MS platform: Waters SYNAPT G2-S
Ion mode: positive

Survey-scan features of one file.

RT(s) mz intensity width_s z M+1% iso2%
877 188.651 3.4e2 3 - - -
877 346.876 3.4e2 3 - - -
877 138.981 3.3e2 9 - - -
877 101.965 2.8e2 9 - - -
877 110.010 2.7e2 4 - - -
877 238.890 2.6e2 5 - - -
877 364.115 2.5e2 5 - - -
877 104.955 2.5e2 8 - - -
877 82.015 2.5e2 6 - - -
877 91.505 2.4e2 7 - - -
878 158.930 6.1e2 3 - - -
878 188.921 5.6e2 3 - - -
878 249.883 4.5e2 3 - - -
878 140.963 4.2e2 6 - - -
878 186.902 4.2e2 5 - - -
878 370.807 2.9e2 3 - - -
878 185.905 2.9e2 3 - - -
878 88.953 2.9e2 3 - - -
878 305.114 2.8e2 6 - - -
878 240.847 2.7e2 5 - - -
879 215.892 5.6e2 8 - - -
879 187.005 5.3e2 6 - - -
879 88.005 4.7e2 7 - - -
879 197.895 3.7e2 6 - - -
879 262.940 3.2e2 6 - - -
879 406.179 3.1e2 5 - - -
879 96.972 2.8e2 7 - - -
879 112.967 3.3e2 8 - - -
879 245.883 3.2e2 6 - - -
879 92.967 2.9e2 4 - - -
879 160.951 2.8e2 7 - - -
879 449.797 2.8e2 5 - - -
879 192.942 2.4e2 5 - - -
881 241.888 4.5e2 12 - - -
881 182.964 5.0e2 9 - - -
881 109.970 4.0e2 5 - - -
881 453.793 3.5e2 10 - - -
882 215.128 4.3e2 8 - - -
882 93.975 3.0e2 2 - - -
882 135.928 2.3e2 12 - - -
883 186.904 3.3e2 1 - - -
883 192.944 2.7e2 6 - - -
883 99.967 2.9e2 1 - - -
883 317.055 3.2e2 9 - - -
883 258.867 2.4e2 4 - - -
883 138.973 3.3e2 3 - - -
883 246.866 2.6e2 5 - - -
884 449.798 2.9e2 4 - - -
884 125.965 2.7e2 5 - - -
884 191.943 2.9e2 4 - - -
885 272.881 2.3e2 2 - - -
885 118.066 3.8e2 2 - - -
885 173.081 3.2e2 5 - - -
886 302.085 2.4e2 1 - - -
886 145.037 2.4e2 14 - - -
886 231.910 2.7e2 9 - - -
886 199.183 2.5e2 4 - - -
886 301.077 3.7e2 2 - - -
886 177.129 3.0e2 2 - - -
887 281.104 2.8e2 6 - - -
887 144.985 2.8e2 2 - - -
887 258.890 2.4e2 5 - - -
888 160.951 2.8e2 8 - - -
888 247.896 2.8e2 4 - - -
888 185.887 2.5e2 6 - - -
888 114.966 2.5e2 2 - - -
888 118.087 2.5e2 13 - - -
888 109.970 3.1e2 2 - - -
889 104.010 5.0e2 2 - - -
889 279.865 2.7e2 2 - - -
890 316.252 5.0e2 5 - - -
890 199.184 3.7e2 3 - - -
890 93.975 2.3e2 3 - - -
891 97.963 4.4e2 2 - - -
891 368.276 4.0e2 5 - - -
891 229.145 2.8e2 3 - - -
891 192.943 3.1e2 4 - - -
891 281.105 2.6e2 5 - - -
892 142.978 4.1e2 4 - - -
892 230.896 3.6e2 2 - - -
892 140.996 2.6e2 2 - - -
892 174.151 2.4e2 5 - - -
892 114.957 2.4e2 8 - - -
892 126.961 2.7e2 2 - - -
892 114.972 3.0e2 1 - - -
892 366.145 2.3e2 2 - - -
893 105.954 2.8e2 2 - - -
893 219.059 2.8e2 6 - - -
893 264.886 2.5e2 5 - - -
893 175.935 5.5e2 6 - - -
893 307.864 3.6e2 3 - - -
894 126.973 4.1e2 7 - - -
894 158.951 2.6e2 5 - - -
895 201.867 2.4e2 2 - - -
895 279.849 2.6e2 2 - - -
895 115.981 2.4e2 7 - - -
895 131.932 3.1e2 4 - - -
895 320.877 3.2e2 2 - - -
896 366.145 3.4e2 4 - - -
